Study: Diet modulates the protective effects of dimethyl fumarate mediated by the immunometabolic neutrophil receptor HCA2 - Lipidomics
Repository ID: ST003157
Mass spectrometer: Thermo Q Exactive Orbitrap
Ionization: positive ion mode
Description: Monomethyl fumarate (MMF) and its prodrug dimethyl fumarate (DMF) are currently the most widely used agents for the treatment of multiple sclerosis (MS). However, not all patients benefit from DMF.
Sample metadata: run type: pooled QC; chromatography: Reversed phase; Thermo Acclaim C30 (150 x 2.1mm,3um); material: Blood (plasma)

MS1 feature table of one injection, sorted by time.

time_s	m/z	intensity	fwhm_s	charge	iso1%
1072	719.618	2.0e5	9	1	48
1074	830.698	1.1e6	23	1	57
1074	791.615	9.4e5	11	1	59
1074	786.659	8.3e5	11	1	62
1074	547.472	4.9e5	11	1	34
1074	491.409	2.6e5	8	1	41
1075	884.710	1.7e5	16	1	71
1077	683.595	3.6e5	10	-	-
1077	704.652	3.0e5	10	1	37
1077	682.671	2.2e5	11	1	41
1079	650.645	6.4e6	10	1	44
1079	1322.265	2.1e6	8	1	92
1079	1391.239	1.6e6	8	1	108
1079	614.624	1.3e6	10	1	54
1079	688.600	4.9e5	10	1	49
1079	1739.478	4.1e5	8	1	128
1079	1339.206	3.7e5	10	1	99
1079	1365.223	2.5e5	10	-	-
1079	1738.477	2.2e5	8	-	-
1079	709.695	2.1e5	10	1	38
1079	964.741	2.1e5	11	1	65
1079	602.623	1.9e5	10	1	49
1079	264.268	1.8e5	8	-	-
1079	969.695	1.7e5	15	1	78
1079	1014.750	1.7e5	6	1	65
1080	880.715	5.5e5	21	1	60
1080	735.569	2.6e5	20	-	-
1080	1417.254	2.1e5	8	1	99
1080	740.614	2.0e5	10	-	-
1080	1019.710	1.6e5	10	1	61
1083	767.616	1.8e6	28	1	47
1083	762.661	1.6e6	18	1	50
1083	895.736	1.3e6	39	1	56
1083	921.751	1.0e6	47	1	62
1083	601.519	2.9e5	14	-	-
1083	575.504	2.5e5	23	1	41
1085	917.721	1.4e6	21	1	62
1085	599.504	4.4e5	11	1	39
1085	817.607	2.6e5	6	1	57
1085	870.727	2.5e5	35	-	-
